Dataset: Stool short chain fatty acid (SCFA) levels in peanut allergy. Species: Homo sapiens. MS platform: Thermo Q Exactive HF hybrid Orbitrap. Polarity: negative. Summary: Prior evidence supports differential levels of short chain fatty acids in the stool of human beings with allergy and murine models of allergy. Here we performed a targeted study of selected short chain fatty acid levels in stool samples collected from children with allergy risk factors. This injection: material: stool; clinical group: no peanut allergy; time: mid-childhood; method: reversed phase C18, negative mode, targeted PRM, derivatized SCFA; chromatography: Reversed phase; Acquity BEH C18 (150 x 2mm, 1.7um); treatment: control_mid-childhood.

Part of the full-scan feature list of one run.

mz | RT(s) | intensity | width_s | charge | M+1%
208.9341 | 270 | 2.1e4 | 8 | - | -
246.8865 | 270 | 1.8e4 | 3 | - | -
195.0599 | 271 | 1.6e4 | 3 | - | -
170.0119 | 271 | 2.7e4 | 40 | - | -
188.0670 | 271 | 2.4e4 | 2 | - | -
154.9896 | 271 | 2.0e4 | 2 | - | -
233.1043 | 271 | 2.0e4 | 8 | - | -
182.0468 | 271 | 1.9e4 | 2 | - | -
218.0568 | 271 | 1.9e4 | 4 | - | -
183.0769 | 271 | 1.7e4 | 6 | - | -
310.1060 | 271 | 1.6e4 | 3 | - | -
365.8840 | 271 | 2.0e4 | 3 | - | -
256.9207 | 271 | 1.9e4 | 2 | - | -
199.0731 | 272 | 2.4e4 | 7 | - | -
161.0558 | 272 | 2.6e4 | 3 | - | -
181.0248 | 272 | 1.7e4 | 3 | - | -
243.0886 | 272 | 1.7e4 | 3 | - | -
199.0729 | 273 | 2.6e4 | 4 | - | -
174.0247 | 273 | 2.4e4 | 41 | - | -
188.0671 | 273 | 2.4e4 | 3 | - | -
270.1111 | 273 | 2.2e4 | 3 | - | -
173.0228 | 273 | 2.0e4 | 12 | - | -
218.9457 | 273 | 1.8e4 | 7 | - | -
297.1107 | 273 | 2.0e4 | 2 | - | -
235.0473 | 273 | 1.7e4 | 7 | - | -
202.0466 | 273 | 1.7e4 | 2 | - | -
151.0140 | 273 | 4.8e4 | 32 | - | -
173.0197 | 273 | 3.4e4 | 33 | - | -
155.0089 | 273 | 2.9e4 | 25 | - | -
231.0523 | 273 | 2.3e4 | 5 | - | -
187.0386 | 273 | 2.3e4 | 12 | - | -
292.0691 | 273 | 2.1e4 | 6 | - | -
268.0952 | 273 | 2.0e4 | 10 | - | -
192.0601 | 273 | 1.9e4 | 5 | - | -
333.1320 | 273 | 1.8e4 | 2 | - | -
182.0467 | 273 | 1.8e4 | 2 | - | -
161.0548 | 274 | 3.2e4 | 5 | - | -
150.0300 | 274 | 3.0e4 | 51 | - | -
270.0846 | 274 | 2.6e4 | 22 | - | -
214.0388 | 274 | 2.3e4 | 10 | - | -
324.0950 | 274 | 2.2e4 | 5 | - | -
190.0808 | 274 | 2.2e4 | 2 | - | -
255.1100 | 274 | 2.1e4 | 4 | - | -
202.0831 | 274 | 2.0e4 | 3 | - | -
267.0737 | 274 | 4.5e4 | 40 | - | -
195.0598 | 274 | 2.2e4 | 12 | - | -
156.0769 | 274 | 2.1e4 | 8 | - | -
281.1005 | 274 | 2.1e4 | 7 | - | -
227.1049 | 274 | 2.1e4 | 4 | - | -
295.0797 | 274 | 2.0e4 | 6 | - | -
274.1060 | 274 | 2.0e4 | 4 | - | -
169.0359 | 274 | 1.8e4 | 5 | - | -
188.0671 | 275 | 2.7e4 | 3 | - | -
228.0987 | 275 | 2.0e4 | 7 | - | -
287.1263 | 275 | 1.9e4 | 7 | - | -
260.0900 | 275 | 1.8e4 | 3 | - | -
294.0846 | 275 | 4.8e4 | 45 | - | -
283.0684 | 275 | 2.4e4 | 11 | - | -
358.1272 | 275 | 2.0e4 | 8 | - | -
183.0768 | 275 | 1.7e4 | 3 | - | -
169.0247 | 275 | 4.7e4 | 34 | - | -
222.0518 | 275 | 3.5e4 | 35 | - | -
203.0337 | 275 | 2.5e4 | 23 | - | -
271.1050 | 275 | 2.5e4 | 4 | - | -
208.0359 | 275 | 2.5e4 | 18 | - | -
279.0736 | 275 | 2.4e4 | 22 | - | -
209.1040 | 275 | 2.3e4 | 4 | - | -
201.0626 | 275 | 2.3e4 | 8 | - | -
257.9582 | 275 | 2.2e4 | 26 | - | -
205.0362 | 275 | 2.1e4 | 6 | - | -
217.0495 | 275 | 2.1e4 | 14 | - | -
297.0840 | 275 | 1.8e4 | 2 | - | -
226.0467 | 276 | 3.5e4 | 43 | - | -
158.0561 | 276 | 4.6e4 | 2 | - | -
329.1006 | 276 | 2.7e4 | 29 | - | -
294.1210 | 276 | 2.5e4 | 48 | - | -
173.0228 | 276 | 2.0e4 | 3 | - | -
229.0942 | 276 | 2.0e4 | 2 | - | -
188.0823 | 276 | 1.9e4 | 4 | - | -
267.0849 | 276 | 1.7e4 | 4 | - | -
298.0794 | 276 | 2.0e4 | 3 | - | -
163.0085 | 277 | 3.5e4 | 44 | - | -
307.0798 | 277 | 2.2e4 | 2 | - | -
204.0355 | 277 | 2.0e4 | 10 | - | -
151.0333 | 277 | 1.9e4 | 2 | - | -
292.0692 | 277 | 1.7e4 | 3 | - | -
219.0997 | 277 | 1.6e4 | 6 | - | -
206.9722 | 277 | 1.9e4 | 2 | - | -
211.0469 | 277 | 4.4e4 | 51 | - | -
218.0336 | 277 | 2.5e4 | 32 | - | -
285.0841 | 277 | 2.2e4 | 9 | - | -
243.0887 | 277 | 1.7e4 | 3 | - | -
174.0513 | 278 | 2.8e4 | 12 | - | -
199.0387 | 278 | 2.7e4 | 17 | - | -
162.0494 | 278 | 2.6e4 | 25 | - | -
231.0523 | 278 | 2.2e4 | 6 | - | -
261.0994 | 278 | 2.2e4 | 2 | - | -
304.1165 | 278 | 2.1e4 | 12 | - | -
202.0831 | 278 | 2.0e4 | 4 | - | -
171.9571 | 278 | 1.9e4 | 10 | - | -
235.9443 | 278 | 1.9e4 | 7 | - | -
199.9808 | 278 | 1.6e4 | 3 | - | -
206.0334 | 278 | 2.5e4 | 21 | - | -
205.0839 | 278 | 1.7e4 | 2 | - | -
228.0986 | 278 | 1.9e4 | 3 | - | -
156.0769 | 279 | 2.8e4 | 11 | - | -
163.0271 | 279 | 2.3e4 | 27 | - | -
298.1158 | 279 | 1.8e4 | 1 | - | -
263.1038 | 279 | 2.1e4 | 5 | - | -
170.9434 | 279 | 2.0e4 | 2 | - | -
267.0849 | 279 | 2.6e4 | 3 | - | -
218.9456 | 279 | 2.5e4 | 4 | - | -
319.0798 | 279 | 1.9e4 | 2 | - | -
280.0688 | 280 | 3.0e4 | 41 | - | -
347.1111 | 280 | 2.4e4 | 35 | - | -
271.0685 | 280 | 2.1e4 | 2 | - | -
179.0222 | 280 | 2.0e4 | 2 | - | -
203.0761 | 280 | 1.9e4 | 6 | - | -
277.0691 | 280 | 1.7e4 | 2 | - | -
161.0558 | 280 | 3.4e4 | 6 | - | -
188.0671 | 280 | 2.6e4 | 3 | - | -
214.0388 | 280 | 2.0e4 | 1 | - | -
330.0958 | 280 | 2.4e4 | 3 | - | -
160.0144 | 280 | 2.3e4 | 23 | - | -
237.0893 | 280 | 2.1e4 | 3 | - | -
333.1318 | 280 | 1.9e4 | 3 | - | -
238.0579 | 280 | 3.8e4 | 46 | - | -
199.0732 | 280 | 3.5e4 | 9 | - | -
223.0470 | 280 | 3.5e4 | 36 | - | -
241.0499 | 280 | 2.8e4 | 80 | - | -
254.0784 | 280 | 2.2e4 | 10 | - | -
217.0495 | 280 | 2.0e4 | 2 | - | -
213.0547 | 280 | 1.9e4 | 1 | - | -
151.0333 | 280 | 1.8e4 | 2 | - | -
295.0797 | 280 | 1.8e4 | 3 | - | -
282.0845 | 281 | 4.5e4 | 47 | - | -
291.0849 | 281 | 4.3e4 | 49 | - | -
296.1001 | 281 | 4.2e4 | 36 | - | -
253.0579 | 281 | 3.7e4 | 42 | - | -
230.0781 | 281 | 3.7e4 | 37 | - | -
303.0849 | 281 | 3.6e4 | 49 | - | -
215.0338 | 281 | 3.4e4 | 47 | - | -
332.1115 | 281 | 3.2e4 | 35 | - | -
180.0601 | 281 | 3.2e4 | 40 | - | -
257.9581 | 281 | 3.1e4 | 4 | - | -
217.9616 | 281 | 2.9e4 | 87 | - | -
188.0669 | 281 | 2.7e4 | 3 | - | -
156.0486 | 281 | 2.4e4 | 8 | - | -
245.1155 | 281 | 1.9e4 | 3 | - | -
174.0302 | 281 | 4.6e4 | 58 | - | -
215.0785 | 281 | 2.6e4 | 47 | - | -
171.0015 | 281 | 2.0e4 | 2 | - | -
188.9122 | 281 | 4.6e4 | 39 | - | -
198.0879 | 281 | 4.1e4 | 87 | - | -
304.1053 | 281 | 3.1e4 | 68 | - | -
235.0473 | 281 | 2.4e4 | 9 | - | -
330.1322 | 281 | 2.3e4 | 12 | - | -
346.1271 | 281 | 3.0e4 | 39 | - | -
323.1110 | 281 | 2.9e4 | 25 | - | -
183.0881 | 281 | 2.8e4 | 66 | - | -
295.1052 | 281 | 2.2e4 | 9 | - | -
299.1003 | 281 | 1.9e4 | 2 | - | -
374.1221 | 281 | 1.9e4 | 4 | - | -
243.0735 | 282 | 4.0e4 | 40 | - | -
242.0782 | 282 | 3.6e4 | 49 | - | -
181.0360 | 282 | 3.4e4 | 52 | - | -
216.0624 | 282 | 3.3e4 | 69 | - | -
268.0689 | 282 | 3.1e4 | 50 | - | -
318.0957 | 282 | 2.9e4 | 15 | - | -
265.0582 | 282 | 2.4e4 | 15 | - | -
340.1165 | 282 | 2.3e4 | 21 | - | -
227.1048 | 282 | 2.0e4 | 3 | - | -
169.0723 | 282 | 4.1e4 | 51 | - | -
163.0253 | 282 | 3.8e4 | 16 | - | -
175.0254 | 282 | 3.6e4 | 59 | - | -
307.1162 | 282 | 3.5e4 | 67 | - | -
331.1162 | 282 | 3.5e4 | 38 | - | -
306.0846 | 282 | 3.2e4 | 49 | - | -
273.0743 | 282 | 3.1e4 | 63 | - | -
245.0681 | 282 | 2.9e4 | 51 | - | -
175.0272 | 282 | 2.8e4 | 70 | - | -
174.0512 | 282 | 2.8e4 | 8 | - | -
320.1001 | 282 | 2.7e4 | 28 | - | -
194.0759 | 282 | 2.4e4 | 28 | - | -
206.0758 | 282 | 2.4e4 | 35 | - | -
231.0524 | 282 | 2.3e4 | 10 | - | -
171.0767 | 282 | 2.3e4 | 17 | - | -
261.0994 | 282 | 2.2e4 | 13 | - | -
355.1275 | 282 | 1.9e4 | 3 | - | -
197.0463 | 282 | 1.9e4 | 5 | - | -
241.0942 | 283 | 4.4e4 | 61 | - | -
179.0455 | 283 | 4.4e4 | 50 | - | -
196.0358 | 283 | 4.3e4 | 42 | - | -
183.0404 | 283 | 4.3e4 | 49 | - | -
269.0893 | 283 | 4.1e4 | 58 | - | -
201.0413 | 283 | 3.9e4 | 24 | - | -
308.1002 | 283 | 3.9e4 | 55 | - | -
188.0671 | 283 | 3.8e4 | 5 | - | -
185.0674 | 283 | 3.5e4 | 28 | - | -
328.1166 | 283 | 3.5e4 | 48 | - | -
